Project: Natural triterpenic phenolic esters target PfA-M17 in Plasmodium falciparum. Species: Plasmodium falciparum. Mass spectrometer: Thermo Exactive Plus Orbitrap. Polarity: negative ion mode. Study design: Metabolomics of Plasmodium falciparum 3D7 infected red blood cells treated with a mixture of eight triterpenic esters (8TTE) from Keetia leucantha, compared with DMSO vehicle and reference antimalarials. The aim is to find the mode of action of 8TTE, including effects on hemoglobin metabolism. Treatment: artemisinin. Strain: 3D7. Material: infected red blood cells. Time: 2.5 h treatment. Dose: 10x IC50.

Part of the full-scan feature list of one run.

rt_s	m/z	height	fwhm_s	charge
871	217.072	4.7e6	3	1
871	224.056	1.1e6	5	1
871	331.260	6.2e5	8	1
872	401.339	7.1e5	27	-
872	212.129	5.6e5	20	1
875	173.082	3.3e6	3	-
875	343.260	8.1e5	16	-
875	187.061	7.6e5	6	1
875	268.132	2.3e6	6	-
876	157.087	4.9e6	3	-
876	256.228	6.7e5	8	1
876	264.137	7.0e5	12	1
876	170.119	5.4e5	43	1
878	268.132	2.7e6	7	-
878	159.102	4.6e6	3	-
879	143.071	2.3e6	8	1
879	270.129	9.1e5	11	1
879	156.103	3.8e6	7	-
879	292.177	8.9e5	12	-
881	156.103	4.0e6	9	-
881	131.071	1.1e6	6	1
881	390.250	1.0e6	5	1
881	450.083	8.8e5	5	1
882	158.090	4.4e6	6	1
882	139.076	7.4e5	6	1
884	392.266	2.5e6	7	1
884	208.134	1.4e6	8	1
884	241.106	8.2e5	6	1
884	343.099	7.3e5	8	1
884	333.192	7.3e5	9	1
885	327.199	7.4e5	5	1
886	203.110	1.2e6	9	1
886	404.266	9.5e5	7	1
887	244.155	1.1e6	33	-
888	305.197	1.9e6	5	1
888	304.553	1.9e6	7	2
889	610.113	3.5e6	7	1
890	146.090	2.9e6	7	1
890	286.239	2.6e6	8	1
890	291.181	4.7e5	5	1
891	191.092	3.2e6	13	-
891	191.020	2.6e6	13	-
892	141.017	2.3e6	55	-
892	359.125	1.1e6	5	1
893	111.082	4.9e6	3	-
893	156.946	3.1e6	3	-
893	345.240	1.4e6	22	1
893	247.119	8.0e5	6	1
894	288.182	4.3e6	23	-
894	300.182	6.7e5	23	1
894	143.071	2.3e6	7	1
895	282.207	3.7e6	8	1
895	345.276	2.9e6	9	1
895	333.192	1.1e6	7	1
895	279.106	8.8e5	8	-
897	347.171	3.8e6	5	1
897	173.078	8.2e5	3	-
897	357.078	5.0e5	7	1
897	175.086	6.1e5	7	-
897	362.603	6.1e5	6	2
898	402.011	3.8e6	6	1
898	657.942	3.6e6	6	1
898	406.245	1.4e6	10	1
898	240.485	1.1e6	6	-
898	723.470	5.0e5	3	-
898	188.093	2.5e6	3	-
898	503.960	7.8e5	6	1
898	354.923	4.9e5	6	-
899	232.155	4.4e6	13	-
899	402.250	2.3e6	9	1
900	188.093	3.2e6	6	1
900	186.113	1.1e6	6	-
900	354.984	1.0e6	5	-
900	238.072	7.0e5	5	1
900	374.255	5.1e5	6	1
901	156.103	4.5e6	5	-
901	217.072	2.4e6	2	-
901	225.113	1.9e6	5	1
901	316.213	1.1e6	7	1
901	388.271	6.4e5	5	1
901	191.020	2.6e6	3	-
902	242.213	1.3e6	9	1
902	396.994	8.4e5	5	1
902	264.137	2.5e6	6	1
902	579.027	1.8e6	5	1
902	747.937	6.9e5	3	-
903	328.249	3.1e6	14	1
903	268.132	1.1e6	6	1
903	354.974	7.7e5	4	-
903	286.166	8.9e5	9	1
903	171.066	6.7e5	5	-
903	706.875	6.0e5	3	-
903	796.870	5.6e5	3	-
903	908.085	4.6e5	5	1
904	241.315	1.6e6	7	-
904	189.077	1.1e6	3	1
904	998.080	8.8e5	3	1
904	290.948	7.1e5	6	-
905	184.986	1.7e6	4	-
905	246.942	5.6e5	6	-
906	191.092	3.0e6	8	-
906	171.066	2.1e6	5	1
906	137.024	9.5e5	2	-
906	202.108	1.3e6	3	-
907	933.330	2.5e6	5	1
907	397.307	1.2e6	12	-
907	265.069	8.9e5	6	-
907	169.087	6.9e5	6	-
907	247.119	5.1e5	6	1
908	159.066	2.8e6	11	1
908	264.982	5.8e5	2	-
909	137.024	4.0e6	5	1
909	642.125	9.3e5	8	1
909	534.197	6.4e5	6	1
909	286.934	1.6e6	10	-
910	296.187	2.4e6	6	1
910	258.208	2.0e6	7	1
910	270.207	1.4e6	9	-
910	182.988	9.2e5	25	-
910	204.124	5.3e5	14	-
910	198.113	5.2e5	25	-
910	214.181	3.7e6	4	-
910	200.129	9.3e5	8	1
910	203.093	7.6e5	8	1
910	230.176	5.6e5	25	1
911	141.017	1.0e6	8	-
911	350.921	2.4e6	5	1
912	272.223	8.9e5	9	1
912	298.239	4.7e5	6	-
912	395.549	4.7e5	5	2
913	214.181	3.4e6	7	-
913	428.132	1.3e6	5	2
913	185.082	5.0e6	5	1
913	162.982	9.2e5	5	-
913	256.228	8.5e5	11	1
914	141.092	1.3e6	106	-
914	418.955	9.1e5	5	-
914	230.140	7.4e5	11	1
914	372.239	5.5e5	5	1
914	723.193	3.5e6	5	1
914	400.945	2.9e6	5	1
914	371.538	2.1e6	5	2
914	744.084	1.0e6	5	1
914	504.944	7.8e5	4	-
914	860.134	7.1e5	4	1
914	703.682	6.1e5	3	2
915	442.017	3.9e6	6	1
915	684.171	1.4e6	5	1
915	199.969	8.0e5	6	-
915	302.234	1.7e6	7	1
915	260.488	1.1e6	6	-
915	241.479	1.1e6	5	2
915	258.171	7.5e5	13	-
915	157.106	4.9e5	18	-
916	246.941	2.9e6	5	-
916	325.602	9.0e5	5	2
916	505.964	9.0e5	8	-
917	191.020	2.8e6	22	-
917	715.195	5.2e5	6	2
917	244.155	4.4e6	6	1
917	191.092	3.1e6	16	-
917	343.260	1.6e6	15	-
917	316.249	4.7e5	11	-
918	252.992	2.2e6	6	2
918	366.582	8.7e5	6	-
918	415.354	2.6e6	13	1
918	391.310	9.3e5	13	1
918	287.198	8.1e5	11	1
918	158.923	5.9e5	9	-
918	142.087	4.7e5	8	-
919	126.500	5.4e5	7	-
920	214.181	2.9e6	2	-
920	366.928	6.9e5	10	-
920	258.135	6.3e5	11	1
921	274.166	3.8e6	6	-
921	284.223	3.2e6	9	1
921	300.218	8.9e5	9	1
921	681.952	8.0e5	9	1
922	617.584	6.4e5	8	-
922	395.292	5.6e5	15	1
922	246.171	4.6e6	3	-
922	883.162	1.2e6	11	1
922	206.155	1.2e6	14	1
923	401.016	1.4e6	6	1
923	200.093	1.3e6	6	1
923	274.166	4.7e6	10	1
923	527.970	9.8e5	13	-
923	215.176	7.0e5	9	-
924	214.181	3.5e6	10	-
924	214.145	8.8e5	15	-
924	244.192	6.2e5	11	1
925	270.208	2.7e6	9	1
925	314.197	4.9e5	21	-
926	303.193	2.8e6	10	1
926	359.255	2.1e6	9	1
926	290.161	1.3e6	7	1
926	182.118	5.8e5	7	1
926	171.103	5.0e5	9	-
926	195.150	1.1e6	8	1
926	187.061	6.6e5	5	-
